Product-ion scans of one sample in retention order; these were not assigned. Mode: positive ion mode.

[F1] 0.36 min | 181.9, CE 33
strong (>30%): 133.1 134.1 135.1 164.0
medium (5-30%): 136.0 163.1 165.0

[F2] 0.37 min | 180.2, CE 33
strong (>30%): 133.0 134.0 163.0
medium (5-30%): 132.2 135.1 150.9 160.9 162.0 180.1

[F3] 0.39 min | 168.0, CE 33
strong (>30%): 149.9 151.1
medium (5-30%): 121.0 122.0 139.0 140.0 149.0
weak (<5%): 134.9 168.1

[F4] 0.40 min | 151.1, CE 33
strong (>30%): 123.0 131.8 133.0 151.0
medium (5-30%): 88.9 121.9 124.0

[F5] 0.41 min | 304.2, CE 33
strong (>30%): 287.0
medium (5-30%): 199.1 286.2

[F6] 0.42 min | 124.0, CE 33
strong (>30%): 106.8 124.0
medium (5-30%): 67.9

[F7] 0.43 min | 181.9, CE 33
strong (>30%): 133.0 134.1 135.0
medium (5-30%): 136.0 163.1 163.9
weak (<5%): 165.1

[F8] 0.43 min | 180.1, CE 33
strong (>30%): 133.0 133.9 163.1
medium (5-30%): 132.1 135.1 151.0 161.0 162.1
weak (<5%): 123.0 180.1

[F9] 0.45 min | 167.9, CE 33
strong (>30%): 149.0 149.9 151.0
medium (5-30%): 121.1 122.0 134.9 139.1 140.0
weak (<5%): 168.1

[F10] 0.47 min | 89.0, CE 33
strong (>30%): 88.9
medium (5-30%): 60.9
weak (<5%): 71.0

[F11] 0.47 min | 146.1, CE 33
strong (>30%): 71.9 129.1
medium (5-30%): 74.9 111.9 146.1
weak (<5%): 127.0

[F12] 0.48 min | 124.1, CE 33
strong (>30%): 106.8 123.9
medium (5-30%): 67.8

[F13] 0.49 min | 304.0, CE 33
strong (>30%): 286.9
medium (5-30%): 199.1 286.2

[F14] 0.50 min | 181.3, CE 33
strong (>30%): 132.9 134.0 135.0 163.0
medium (5-30%): 149.0 162.1 164.1

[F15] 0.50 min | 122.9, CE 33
strong (>30%): 104.9 122.9

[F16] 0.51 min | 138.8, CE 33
strong (>30%): 120.8
medium (5-30%): 68.9 92.9 94.9 120.0 129.4 139.1
weak (<5%): 110.8

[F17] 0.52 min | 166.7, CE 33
strong (>30%): 148.8
medium (5-30%): 120.9 134.9 166.8

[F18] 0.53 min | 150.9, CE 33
strong (>30%): 132.8
medium (5-30%): 151.0
weak (<5%): 123.1

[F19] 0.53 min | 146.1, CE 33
strong (>30%): 72.0 129.0
medium (5-30%): 74.9 111.9 146.1

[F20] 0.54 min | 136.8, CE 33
strong (>30%): 93.0 117.8 118.8 136.9
medium (5-30%): 88.8 90.0 90.8 103.9 107.7 109.0

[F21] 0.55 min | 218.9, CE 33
strong (>30%): 200.9 218.9
weak (<5%): 200.0

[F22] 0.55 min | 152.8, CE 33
strong (>30%): 133.9
medium (5-30%): 124.0 134.8

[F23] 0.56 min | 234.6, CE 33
strong (>30%): 216.0 216.9 234.9
medium (5-30%): 189.1 203.0 207.0
weak (<5%): 188.2

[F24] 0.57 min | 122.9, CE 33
strong (>30%): 104.8
weak (<5%): 122.9

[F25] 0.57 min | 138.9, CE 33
strong (>30%): 92.9 120.8 139.0
medium (5-30%): 68.9 95.0 108.8 111.0 119.8 129.6
weak (<5%): 126.9

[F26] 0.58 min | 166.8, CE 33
strong (>30%): 148.8
medium (5-30%): 134.9 167.1

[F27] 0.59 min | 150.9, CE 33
strong (>30%): 132.9
medium (5-30%): 150.8

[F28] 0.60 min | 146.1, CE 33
strong (>30%): 71.9 129.1
medium (5-30%): 75.0 112.0
weak (<5%): 146.2

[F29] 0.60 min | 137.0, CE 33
strong (>30%): 92.8 117.9 118.9 137.0
medium (5-30%): 88.8 94.8 99.9 109.0 110.9 117.3

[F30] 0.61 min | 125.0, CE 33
strong (>30%): 106.8 124.8
medium (5-30%): 105.8

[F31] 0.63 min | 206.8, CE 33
strong (>30%): 122.8

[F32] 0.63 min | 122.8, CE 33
strong (>30%): 122.9

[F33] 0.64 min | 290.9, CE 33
strong (>30%): 206.9

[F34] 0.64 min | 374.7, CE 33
strong (>30%): 290.7

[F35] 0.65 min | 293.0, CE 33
strong (>30%): 206.9 209.0
medium (5-30%): 208.1

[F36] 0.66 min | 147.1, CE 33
strong (>30%): 129.9

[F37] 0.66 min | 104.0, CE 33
strong (>30%): 103.9

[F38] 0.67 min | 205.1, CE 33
strong (>30%): 169.9 187.1
medium (5-30%): 168.9 186.3 188.0

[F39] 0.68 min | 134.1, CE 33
strong (>30%): 115.9
medium (5-30%): 87.0 87.9 134.0

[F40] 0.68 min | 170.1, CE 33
strong (>30%): 73.9 77.8 152.0
medium (5-30%): 101.9 122.9 133.9 141.0 151.1 153.1
weak (<5%): 55.9

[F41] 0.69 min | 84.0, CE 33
strong (>30%): 84.0

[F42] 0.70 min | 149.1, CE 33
strong (>30%): 130.0
medium (5-30%): 101.9 131.0

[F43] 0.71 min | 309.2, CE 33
strong (>30%): 291.1
medium (5-30%): 273.2
weak (<5%): 292.2

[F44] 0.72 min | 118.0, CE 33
strong (>30%): 118.0
medium (5-30%): 86.9 99.9
weak (<5%): 101.0

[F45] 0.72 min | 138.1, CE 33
strong (>30%): 137.9
weak (<5%): 91.0 118.9

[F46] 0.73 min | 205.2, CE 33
strong (>30%): 170.1 187.0
medium (5-30%): 169.2 186.0
weak (<5%): 188.0

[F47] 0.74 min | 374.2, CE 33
strong (>30%): 338.5 339.2
medium (5-30%): 169.9 337.6 357.1
weak (<5%): 356.3

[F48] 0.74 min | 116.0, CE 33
strong (>30%): 69.8 116.0

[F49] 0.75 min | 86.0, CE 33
strong (>30%): 85.9

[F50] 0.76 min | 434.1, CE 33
strong (>30%): 255.3 416.9
medium (5-30%): 254.7

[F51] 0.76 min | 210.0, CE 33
strong (>30%): 193.0
medium (5-30%): 73.9

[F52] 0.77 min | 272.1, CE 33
strong (>30%): 255.0

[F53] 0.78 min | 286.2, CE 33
strong (>30%): 123.9

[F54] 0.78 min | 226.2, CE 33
strong (>30%): 123.8
medium (5-30%): 102.9 125.0

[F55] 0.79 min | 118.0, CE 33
strong (>30%): 100.9 117.9
medium (5-30%): 99.9

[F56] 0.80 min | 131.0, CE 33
strong (>30%): 114.0
medium (5-30%): 131.0

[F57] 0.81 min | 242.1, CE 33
strong (>30%): 224.0
medium (5-30%): 79.9 189.0 206.4 207.1 224.9

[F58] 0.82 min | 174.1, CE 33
strong (>30%): 128.0
medium (5-30%): 83.9 129.1 174.0

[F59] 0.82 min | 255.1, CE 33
strong (>30%): 122.9

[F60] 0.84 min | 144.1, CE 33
strong (>30%): 84.0 144.0

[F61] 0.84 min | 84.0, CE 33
strong (>30%): 83.9

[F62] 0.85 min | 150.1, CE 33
strong (>30%): 150.0
medium (5-30%): 123.0 132.0
weak (<5%): 102.9 120.9 122.0 131.0 133.0

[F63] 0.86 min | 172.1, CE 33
strong (>30%): 83.9
medium (5-30%): 125.9

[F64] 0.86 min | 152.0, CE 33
strong (>30%): 123.0 135.0
medium (5-30%): 124.0 133.2 134.2
weak (<5%): 152.0

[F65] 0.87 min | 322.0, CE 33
strong (>30%): 277.9

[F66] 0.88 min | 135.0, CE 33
strong (>30%): 88.9 106.9
medium (5-30%): 88.0 106.2 116.0 116.9 135.1

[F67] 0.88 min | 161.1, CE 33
strong (>30%): 130.1 161.1
weak (<5%): 131.0

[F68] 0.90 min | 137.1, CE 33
strong (>30%): 135.9
medium (5-30%): 136.9

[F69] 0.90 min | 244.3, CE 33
strong (>30%): 83.9 215.1
weak (<5%): 84.9 216.2

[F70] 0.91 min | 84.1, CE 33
strong (>30%): 83.9

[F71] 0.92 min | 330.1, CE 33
strong (>30%): 295.1
medium (5-30%): 259.0 276.8 312.9

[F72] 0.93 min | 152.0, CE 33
strong (>30%): 123.0 135.0 152.0
medium (5-30%): 124.0 133.0 133.9
weak (<5%): 88.9 109.1 110.1

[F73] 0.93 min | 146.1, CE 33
strong (>30%): 86.9 103.9 128.0 146.0
medium (5-30%): 60.0 86.0 129.0
weak (<5%): 127.0

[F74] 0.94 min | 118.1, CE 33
strong (>30%): 71.9 118.0

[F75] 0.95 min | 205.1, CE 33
strong (>30%): 186.0 187.0
medium (5-30%): 149.0 169.1 170.0 187.9

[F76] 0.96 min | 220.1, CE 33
strong (>30%): 174.1
medium (5-30%): 175.1

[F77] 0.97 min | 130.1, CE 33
strong (>30%): 130.0
medium (5-30%): 84.9 112.0
weak (<5%): 84.0 111.0 113.0

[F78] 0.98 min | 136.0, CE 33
strong (>30%): 136.0
medium (5-30%): 88.9 117.9
weak (<5%): 89.9 92.9 106.9 107.9 108.9 116.9 119.0

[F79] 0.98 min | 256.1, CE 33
strong (>30%): 123.9

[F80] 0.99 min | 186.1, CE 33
strong (>30%): 84.0 142.0
medium (5-30%): 167.1 168.0 169.1

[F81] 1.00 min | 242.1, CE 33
strong (>30%): 225.0

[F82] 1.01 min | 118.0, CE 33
strong (>30%): 71.9 118.0
medium (5-30%): 99.8
weak (<5%): 98.8 100.9

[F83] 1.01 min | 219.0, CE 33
strong (>30%): 89.8 202.1
medium (5-30%): 97.9 130.0 156.0 170.2 173.0 201.0
weak (<5%): 187.0

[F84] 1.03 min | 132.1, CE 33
strong (>30%): 131.9
weak (<5%): 68.9 86.0 87.0 112.9 114.0

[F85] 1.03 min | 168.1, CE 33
strong (>30%): 149.9

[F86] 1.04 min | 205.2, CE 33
strong (>30%): 170.1 186.0 187.0
medium (5-30%): 148.9 169.2 187.9

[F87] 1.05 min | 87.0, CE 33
strong (>30%): 86.8
weak (<5%): 59.0

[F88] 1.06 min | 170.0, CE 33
strong (>30%): 124.0
medium (5-30%): 153.0

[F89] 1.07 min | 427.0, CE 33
strong (>30%): 149.1
medium (5-30%): 130.1 131.9

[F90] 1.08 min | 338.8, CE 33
strong (>30%): 170.0
medium (5-30%): 124.0
weak (<5%): 153.0

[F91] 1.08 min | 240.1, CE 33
strong (>30%): 197.2 211.1
medium (5-30%): 198.0
weak (<5%): 212.2 223.2

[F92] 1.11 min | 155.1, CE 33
strong (>30%): 136.9 138.0
medium (5-30%): 106.9 107.9 109.0 136.1

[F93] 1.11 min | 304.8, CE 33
strong (>30%): 153.1
medium (5-30%): 135.9

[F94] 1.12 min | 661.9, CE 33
strong (>30%): 358.1 509.3 510.1
medium (5-30%): 263.1 268.0 357.0 508.1
weak (<5%): 356.1

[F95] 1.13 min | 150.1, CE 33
strong (>30%): 132.0 133.0
medium (5-30%): 103.9 106.0
weak (<5%): 122.9 130.0 150.0

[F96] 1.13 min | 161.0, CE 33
strong (>30%): 144.0 160.9
medium (5-30%): 114.0 118.0 131.9 141.9 143.0

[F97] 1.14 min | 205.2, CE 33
strong (>30%): 170.1 186.2 187.1
medium (5-30%): 149.0 169.1 187.9

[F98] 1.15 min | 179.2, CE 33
strong (>30%): 148.1
medium (5-30%): 121.9 130.0 149.0 161.9

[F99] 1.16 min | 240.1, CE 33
strong (>30%): 197.1
medium (5-30%): 198.1 211.2
weak (<5%): 223.2

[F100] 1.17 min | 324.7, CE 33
strong (>30%): 163.2 305.9 307.0
medium (5-30%): 96.9 212.9 234.2 245.0 258.3 278.1 280.1

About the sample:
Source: Nicotiana tabacum
This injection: material: leaf; strain: White Burley; method: LC-MS positive ion mode, Thermo LTQ
Title: M-CMV infected Nicotiana tabacum
